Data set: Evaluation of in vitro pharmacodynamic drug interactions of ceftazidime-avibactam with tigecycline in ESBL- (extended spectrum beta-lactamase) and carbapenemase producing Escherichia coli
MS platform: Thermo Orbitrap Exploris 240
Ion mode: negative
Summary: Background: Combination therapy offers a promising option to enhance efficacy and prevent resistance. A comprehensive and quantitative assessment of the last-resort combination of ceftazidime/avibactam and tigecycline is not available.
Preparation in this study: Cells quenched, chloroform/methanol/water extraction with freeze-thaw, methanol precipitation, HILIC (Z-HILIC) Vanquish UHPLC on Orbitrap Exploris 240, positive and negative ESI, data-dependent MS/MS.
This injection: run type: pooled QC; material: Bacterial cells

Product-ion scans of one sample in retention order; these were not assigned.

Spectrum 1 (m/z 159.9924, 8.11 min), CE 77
59.0140	61
60.0173	32
61.9885	100
104.0753	15

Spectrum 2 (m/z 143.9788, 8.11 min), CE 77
44.9984	100
46.0017	61
59.0139	30
60.0173	47

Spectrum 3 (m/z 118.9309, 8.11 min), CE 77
44.9982	35
60.9752	22
76.9702	100

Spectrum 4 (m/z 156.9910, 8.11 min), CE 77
59.0140	100

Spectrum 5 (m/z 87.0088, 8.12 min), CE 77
53.0726	40
87.0086	100

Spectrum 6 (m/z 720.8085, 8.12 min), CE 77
82.1497	17
92.3733	15
132.9462	100
148.5163	17
156.9915	26
247.3874	19
511.4655	17

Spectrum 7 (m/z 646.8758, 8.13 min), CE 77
156.9911	100

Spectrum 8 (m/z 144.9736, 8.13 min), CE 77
44.9982	100
59.0140	61
63.9783	10
75.0725	9

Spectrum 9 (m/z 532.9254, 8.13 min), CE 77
59.0139	100
65.0977	21
141.0173	58
193.1891	24
238.2306	20
297.8074	23
469.3989	21
471.3835	24

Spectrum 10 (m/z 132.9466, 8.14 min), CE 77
48.0691	10
59.0139	100
66.9801	11
78.0932	10
99.1269	10
102.9077	10

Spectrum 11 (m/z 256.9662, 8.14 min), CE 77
59.0139	100
120.3597	10

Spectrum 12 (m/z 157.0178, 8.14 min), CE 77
59.0139	100

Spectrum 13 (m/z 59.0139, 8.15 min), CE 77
59.0140	100

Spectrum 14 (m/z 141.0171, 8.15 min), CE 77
59.0140	100

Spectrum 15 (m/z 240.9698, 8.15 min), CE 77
59.0140	100
91.0181	4
139.9832	5
141.9092	4

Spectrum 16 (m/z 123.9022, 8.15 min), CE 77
59.4361	2
60.5923	3
87.1931	2
123.9022	100

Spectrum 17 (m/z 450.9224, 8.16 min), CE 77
59.0139	100
156.9911	48

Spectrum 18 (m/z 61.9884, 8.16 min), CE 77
45.9936	7
61.9885	100

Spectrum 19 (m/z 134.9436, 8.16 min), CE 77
59.0140	100
95.0308	66
119.2793	66

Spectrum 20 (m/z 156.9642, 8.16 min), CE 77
59.0139	100

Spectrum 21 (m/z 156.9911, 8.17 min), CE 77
59.0140	100

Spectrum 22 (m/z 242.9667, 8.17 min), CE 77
59.0139	100
63.5582	7
71.8101	8
150.7426	8
156.9552	7
196.3102	8

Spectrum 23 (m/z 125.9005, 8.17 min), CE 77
58.9423	2
70.7198	2
125.8999	100

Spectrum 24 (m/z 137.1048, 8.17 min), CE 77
51.2981	8
79.3042	8
87.1370	9
93.0347	10
117.4735	8
137.1049	100

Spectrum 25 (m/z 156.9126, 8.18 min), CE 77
59.0140	100

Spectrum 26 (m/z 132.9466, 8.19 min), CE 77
59.0140	100
90.9347	22
120.8909	21

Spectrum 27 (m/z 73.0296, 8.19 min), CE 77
44.9401	100

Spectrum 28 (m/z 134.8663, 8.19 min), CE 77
59.0140	1
85.0258	1
134.8657	100

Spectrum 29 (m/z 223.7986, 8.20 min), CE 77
123.9025	100
125.8998	94
168.0591	5
223.7986	24

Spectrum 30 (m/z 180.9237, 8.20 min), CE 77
41.0146	11
62.0203	5
83.0252	100
92.9775	5
112.9232	14
123.9855	4
138.1662	4
157.0464	5
180.9242	15

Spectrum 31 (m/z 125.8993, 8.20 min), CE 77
45.9172	1
73.2816	1
83.6990	2
117.8101	1
125.9000	100

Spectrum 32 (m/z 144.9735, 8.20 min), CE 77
44.9983	100
59.0141	42
60.9256	28
62.7088	27

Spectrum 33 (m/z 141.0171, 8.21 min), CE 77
59.0140	100

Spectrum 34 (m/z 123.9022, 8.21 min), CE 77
41.0145	1
63.0420	1
94.0290	1
123.9023	100

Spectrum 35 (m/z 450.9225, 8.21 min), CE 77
58.9374	10
59.0139	100
156.9906	21
382.7975	11

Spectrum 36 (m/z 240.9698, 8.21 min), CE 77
53.2201	5
59.0140	100
61.3306	5
83.5523	4

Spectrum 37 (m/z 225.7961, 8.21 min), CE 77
123.9024	21
125.9001	100
127.8976	27
225.7962	18

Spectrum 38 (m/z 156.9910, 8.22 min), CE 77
59.0140	100

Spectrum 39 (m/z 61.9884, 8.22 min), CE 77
45.9936	8
61.9885	100

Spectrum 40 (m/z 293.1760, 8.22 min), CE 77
78.9738	10
93.9996	10
220.1467	52
221.1542	100
236.1045	53
268.1995	11

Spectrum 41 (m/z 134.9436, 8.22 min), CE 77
54.0343	100
121.9839	97

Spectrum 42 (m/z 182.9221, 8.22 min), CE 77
59.0142	7
83.0253	100
114.9204	11
182.9216	26

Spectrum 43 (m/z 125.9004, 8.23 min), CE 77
51.1722	1
52.0715	1
53.6069	1
65.1488	1
114.5303	1
125.9000	100

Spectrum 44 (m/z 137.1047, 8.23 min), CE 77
93.0346	11
137.1047	100

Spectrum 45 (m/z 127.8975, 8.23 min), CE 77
41.3326	6
54.7018	7
71.2720	6
127.8976	100

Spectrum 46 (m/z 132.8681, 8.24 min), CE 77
132.8420	1
132.8464	1
132.8682	100

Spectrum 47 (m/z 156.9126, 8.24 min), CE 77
59.0140	100

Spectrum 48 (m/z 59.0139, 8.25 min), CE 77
59.0139	100

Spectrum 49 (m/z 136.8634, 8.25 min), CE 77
70.0155	1
82.9682	1
136.8630	100

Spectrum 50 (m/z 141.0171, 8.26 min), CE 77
59.0139	100

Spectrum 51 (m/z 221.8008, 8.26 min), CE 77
123.9023	100
221.8006	14

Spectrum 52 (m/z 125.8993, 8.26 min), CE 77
43.8522	1
70.2973	2
108.9902	2
125.9001	100

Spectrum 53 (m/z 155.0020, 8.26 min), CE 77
51.4468	100
61.1283	81
99.2340	80
136.0455	88

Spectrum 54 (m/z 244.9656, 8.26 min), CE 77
59.0140	100
64.7637	12
96.2069	11
112.8757	13
217.4304	11

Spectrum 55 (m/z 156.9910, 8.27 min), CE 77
59.0140	100

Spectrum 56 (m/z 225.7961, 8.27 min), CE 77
123.9023	26
125.9000	100
127.8975	26
225.7958	21

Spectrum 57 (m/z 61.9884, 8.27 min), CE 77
45.9936	9
61.9885	100

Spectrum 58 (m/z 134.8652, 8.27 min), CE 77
134.8382	1
134.8656	100

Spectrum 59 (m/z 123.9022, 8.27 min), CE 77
42.6068	1
47.7555	1
70.5017	1
123.9023	100

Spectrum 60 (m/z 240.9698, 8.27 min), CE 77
59.0139	100
61.1435	5
98.3608	5
100.7492	4
126.7113	4
140.6253	4
214.2954	6
